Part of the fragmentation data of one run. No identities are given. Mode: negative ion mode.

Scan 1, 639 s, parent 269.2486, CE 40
strong (>30%): 269.2485
weak (<5%): 62.9694 67.9291 118.9946 132.9792 164.9966 180.9921 200.9978 228.9919 240.9898 249.0000

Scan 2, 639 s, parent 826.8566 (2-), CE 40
strong (>30%): 279.2331 766.5352
medium (5-30%): 277.2166 278.2210 280.2355 281.2428 300.9685 301.0095 710.8437
weak (<5%): 155.4420 270.8918 283.4835 296.3390 432.2864 522.4988 630.7505 765.5195 843.7148 1049.7163

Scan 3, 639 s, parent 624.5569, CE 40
strong (>30%): 624.5577
medium (5-30%): 119.0574 141.9311 195.1228 281.2884 300.9980 327.2971 472.2481

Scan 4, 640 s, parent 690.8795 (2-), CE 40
strong (>30%): 112.9841 300.9982 710.8489
medium (5-30%): 102.5496 116.5761 125.8867 144.5957 150.9016 222.5601 326.7924 329.5121 343.7264 656.7541 761.4215

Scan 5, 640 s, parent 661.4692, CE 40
strong (>30%): 133.0291 175.0414 300.9708 661.4699
medium (5-30%): 105.0346 134.0378 139.0827 301.0141 399.8417 587.4375 640.4568

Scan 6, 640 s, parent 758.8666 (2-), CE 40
strong (>30%): 215.6752
medium (5-30%): 104.9174 109.6411 146.2437 185.7835 300.9751 301.0087 310.2661 342.8685 493.9600 1094.2429 1442.5858

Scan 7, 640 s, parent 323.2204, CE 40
strong (>30%): 255.2332 300.9890 323.2213
medium (5-30%): 178.9934 186.9397 219.0069 282.9803 302.9899
weak (<5%): 64.0261 130.0574 199.0023

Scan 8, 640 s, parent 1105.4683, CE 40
strong (>30%): 301.0023 711.1298
medium (5-30%): 78.9582 111.0646 218.0407 237.9669 279.2411 492.7827 575.6401 632.4090

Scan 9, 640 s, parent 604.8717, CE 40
strong (>30%): 165.0965 300.9874 327.1042 453.5412 573.8660

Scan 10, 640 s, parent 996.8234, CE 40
strong (>30%): 300.9814
medium (5-30%): 125.8714 514.7034 920.4556

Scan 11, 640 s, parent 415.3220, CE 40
strong (>30%): 123.0441 415.3221
medium (5-30%): 81.0335
weak (<5%): 123.0651 214.9773

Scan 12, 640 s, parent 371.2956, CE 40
strong (>30%): 371.2957
weak (<5%): 77.9731 81.0337 100.9462 112.9844 122.0376 135.0456 148.9972 149.0098 166.9249 179.8210 180.9734 223.0084 223.0275 235.9635 300.9870 329.2839 350.9959 366.8207

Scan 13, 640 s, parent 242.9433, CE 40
strong (>30%): 146.9602 174.9554
medium (5-30%): 118.9651
weak (<5%): 160.9776 174.9200 174.9305 174.9767 175.0027 194.9885 202.9948 223.0019

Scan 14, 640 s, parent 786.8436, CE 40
strong (>30%): 216.1321 216.1583
medium (5-30%): 301.0061 690.9882 727.3625

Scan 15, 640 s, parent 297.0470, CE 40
strong (>30%): 149.0088 297.0471
medium (5-30%): 92.9277 102.9560 132.9813 160.9772 228.9924 256.9844 264.9836 276.9904 281.0179

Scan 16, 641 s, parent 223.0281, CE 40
strong (>30%): 223.0281
medium (5-30%): 74.9896 149.0087
weak (<5%): 93.0003 202.9946 206.9969

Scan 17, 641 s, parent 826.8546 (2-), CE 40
strong (>30%): 279.2331 766.5352
medium (5-30%): 277.2160 278.2204 280.2355 281.2428 300.9835 710.1528
weak (<5%): 117.8546 145.7757 271.3817 280.2671 1435.5305

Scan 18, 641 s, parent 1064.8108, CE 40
strong (>30%): 77.0547 112.0247 251.0136 295.1606 300.9685 301.0128 315.2001 359.6896 710.0173 710.1338 808.3417 874.6211 892.5296
medium (5-30%): 325.7609 523.9772

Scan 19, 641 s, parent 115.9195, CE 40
strong (>30%): 115.9197
medium (5-30%): 53.3201 62.5431 62.5463 99.9253

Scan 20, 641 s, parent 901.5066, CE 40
strong (>30%): 148.8494 179.0191 281.0271 593.5251

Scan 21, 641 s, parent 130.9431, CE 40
strong (>30%): 62.5517 72.3419 82.0253

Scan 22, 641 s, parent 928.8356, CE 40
strong (>30%): 300.9660 301.0077 710.0259
medium (5-30%): 74.9660 93.0069 173.8767 537.0594 643.0558 707.2434

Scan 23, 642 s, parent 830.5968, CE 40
strong (>30%): 217.1403 281.2536
medium (5-30%): 300.9962 350.8302 474.4396 704.1537

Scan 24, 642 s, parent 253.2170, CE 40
strong (>30%): 253.2174
medium (5-30%): 116.9285 214.0409 214.0671 232.9873
weak (<5%): 166.9936 204.9908 221.0515 233.0089

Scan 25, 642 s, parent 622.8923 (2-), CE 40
strong (>30%): 213.9105 213.9370 301.0091 576.5017
medium (5-30%): 96.1881 105.6381 137.0228 272.3528 300.9689 334.2746 639.9120

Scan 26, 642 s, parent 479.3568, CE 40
strong (>30%): 479.3579
medium (5-30%): 300.9658 301.0076 337.1869 351.2030 411.2088
weak (<5%): 87.0071 206.8985 229.9631 274.8867 342.8726 375.9590

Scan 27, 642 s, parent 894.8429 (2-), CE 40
strong (>30%): 213.4303
medium (5-30%): 301.0019 637.2450
weak (<5%): 129.6731 150.6937 295.0887 692.8068

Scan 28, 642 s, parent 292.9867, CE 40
strong (>30%): 89.0232 96.9589 157.0112 221.1543
medium (5-30%): 92.9954 112.9852 220.1485 236.1055 252.9914 263.9479 279.8320 292.9886

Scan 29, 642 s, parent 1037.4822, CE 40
strong (>30%): 300.9538 301.0104 317.0735 710.9510
medium (5-30%): 324.2630

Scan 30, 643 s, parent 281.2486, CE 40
strong (>30%): 281.2486
weak (<5%): 214.1094 214.1332

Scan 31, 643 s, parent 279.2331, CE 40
strong (>30%): 279.2331
medium (5-30%): 215.8508
weak (<5%): 96.9599 116.9958 142.9971 190.9930 211.0028 218.9891 238.9968

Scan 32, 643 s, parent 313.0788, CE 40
strong (>30%): 91.0210
medium (5-30%): 74.9896 93.0008 267.2694 297.0504 301.0020
weak (<5%): 87.8872 89.8728 146.9618 176.9628 180.9165 192.8698 244.9867 252.9902 260.7954 264.9889 272.9998 299.0307

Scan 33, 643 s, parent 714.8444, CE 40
strong (>30%): 152.9951 255.2331
medium (5-30%): 78.9579 301.0017
weak (<5%): 56.9050 99.8744 102.9568 189.1434 255.2043 256.2389 279.2356 391.2371 392.4265 458.2702 619.9363 709.6021

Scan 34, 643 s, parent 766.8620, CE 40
strong (>30%): 279.2327 300.9836 710.1322
medium (5-30%): 71.0633 71.8802 134.1274 157.1439 277.2200 280.2412 515.9348 641.4874 728.7951

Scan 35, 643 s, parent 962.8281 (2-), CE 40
strong (>30%): 213.5743
medium (5-30%): 168.6280 189.7858 300.9712 301.0110 932.9997 1598.2421

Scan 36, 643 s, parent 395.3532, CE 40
strong (>30%): 395.3539
medium (5-30%): 102.9488 146.9392 190.9302 216.1895 349.3482
weak (<5%): 73.8798 137.8570 300.9817 327.2907 349.3923 351.3269 354.9963

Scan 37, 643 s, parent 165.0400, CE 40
strong (>30%): 149.0087
medium (5-30%): 74.9896 165.0402
weak (<5%): 91.0209 93.0003 136.9315 149.0368

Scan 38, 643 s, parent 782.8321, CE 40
strong (>30%): 301.0010
medium (5-30%): 131.1505 243.7252 491.6877 564.2649 710.4549

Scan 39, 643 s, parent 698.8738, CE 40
strong (>30%): 300.9700 301.0143 339.8082
medium (5-30%): 118.0504 134.1663 647.8438

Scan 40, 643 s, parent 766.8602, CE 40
strong (>30%): 279.2319 300.9897 711.2296
medium (5-30%): 80.0896 118.9891 121.0648 121.9281 147.8620 212.8190 269.2903 277.2199 278.2258 280.2386 491.3381 692.4356

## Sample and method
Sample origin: Triticum aestivum
MS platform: Thermo Q Exactive HF-X Orbitrap
Preparation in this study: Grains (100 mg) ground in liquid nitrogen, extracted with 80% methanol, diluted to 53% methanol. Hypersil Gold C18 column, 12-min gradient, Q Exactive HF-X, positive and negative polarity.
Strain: Zhengmai 7698
Extract: 80% methanol
Material: grain
Method: negative polarity, C18
Sample: cultivar: ZM7698
Data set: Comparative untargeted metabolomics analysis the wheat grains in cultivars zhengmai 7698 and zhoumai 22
